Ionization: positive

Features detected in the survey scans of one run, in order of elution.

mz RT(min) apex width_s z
1149.794 17.71 4.1e1 10 -
1382.698 17.71 3.8e1 8 -
872.803 17.71 2.5e1 5 -
718.826 17.71 1.8e1 5 -
704.672 17.72 6.1e1 6 -
603.543 17.72 4.6e1 5 -
1081.795 17.72 4.3e1 8 -
551.519 17.72 4.2e1 7 -
625.638 17.72 3.5e1 4 -
711.660 17.72 3.0e1 4 -
555.552 17.72 2.5e1 3 -
567.877 17.72 2.4e1 4 -
1076.745 17.72 2.3e1 4 -
528.534 17.72 2.3e1 4 -
1285.739 17.72 2.2e1 7 -
712.896 17.72 1.6e1 4 -
786.819 17.72 2.1e1 6 -
519.457 17.72 2.1e1 8 -
722.418 17.72 2.1e1 7 -
462.844 17.72 2.1e1 5 -
1353.736 17.72 2.1e1 8 -
581.568 17.73 5.6e1 5 -
593.570 17.73 5.6e1 7 -
605.887 17.73 5.6e1 6 -
640.572 17.73 5.5e1 4 -
609.601 17.73 5.3e1 14 -
710.668 17.73 4.9e1 7 -
575.511 17.73 4.2e1 5 -
700.662 17.73 3.9e1 6 -
1278.698 17.73 3.3e1 5 -
510.495 17.73 3.1e1 8 -
520.481 17.73 2.9e1 11 -
326.876 17.73 2.5e1 5 -
525.514 17.73 2.5e1 4 -
557.487 17.73 2.3e1 3 -
531.452 17.73 2.2e1 5 -
939.749 17.73 2.0e1 7 -
1076.780 17.73 1.7e1 5 -
598.826 17.73 1.7e1 4 -
635.616 17.74 6.1e1 5 -
644.601 17.74 6.1e1 8 -
574.520 17.74 5.0e1 7 -
615.538 17.74 4.2e1 5 -
1021.627 17.74 3.7e1 5 -
1113.756 17.74 2.9e1 7 -
621.602 17.75 5.8e1 9 -
688.654 17.75 5.6e1 3 -
536.507 17.75 5.1e1 6 -
661.619 17.75 4.9e1 4 -
600.534 17.75 4.3e1 7 -
549.498 17.75 4.2e1 6 -
714.675 17.75 3.9e1 5 -
671.605 17.75 3.5e1 12 -
639.641 17.75 3.2e1 4 -
1222.714 17.75 2.8e1 3 -
559.484 17.75 2.8e1 4 -
584.598 17.75 2.8e1 3 -
494.448 17.75 2.4e1 5 -
431.923 17.75 2.2e1 4 -
635.874 17.75 2.2e1 3 -
562.526 17.76 5.9e1 7 -
809.860 17.76 5.6e1 4 -
649.626 17.76 5.5e1 10 -
591.548 17.76 5.3e1 6 -
642.584 17.76 4.7e1 6 -
945.820 17.76 4.4e1 3 -
589.544 17.76 3.8e1 5 -
413.262 17.76 3.8e1 3 -
730.704 17.76 3.7e1 5 -
687.640 17.76 3.5e1 7 -
599.506 17.76 3.5e1 8 -
560.508 17.76 3.4e1 10 -
537.514 17.76 3.0e1 6 -
229.141 17.76 2.7e1 5 -
338.340 17.76 2.4e1 4 -
521.481 17.76 1.8e1 4 -
631.574 17.77 5.7e1 5 -
716.687 17.77 5.1e1 4 -
615.550 17.77 4.8e1 10 -
581.580 17.77 4.8e1 4 -
663.649 17.77 4.6e1 4 -
612.534 17.77 3.4e1 3 -
909.788 17.77 2.9e1 3 -
658.614 17.78 5.7e1 14 -
540.537 17.78 5.6e1 14 -
633.600 17.78 5.4e1 5 -
401.928 17.78 4.9e1 4 -
628.565 17.78 4.1e1 7 -
721.589 17.78 3.5e1 4 -
923.008 17.78 2.3e1 5 -
509.484 17.78 1.9e1 2 -
655.581 17.78 3.9e1 4 -
542.552 17.78 3.5e1 3 -
326.872 17.78 2.8e1 9 -
670.611 17.79 4.9e1 4 -
679.664 17.79 3.9e1 3 -
533.462 17.79 3.2e1 7 -
406.796 17.82 5.6e1 2 -
310.888 17.82 4.6e1 2 -
492.808 17.83 2.8e1 3 -
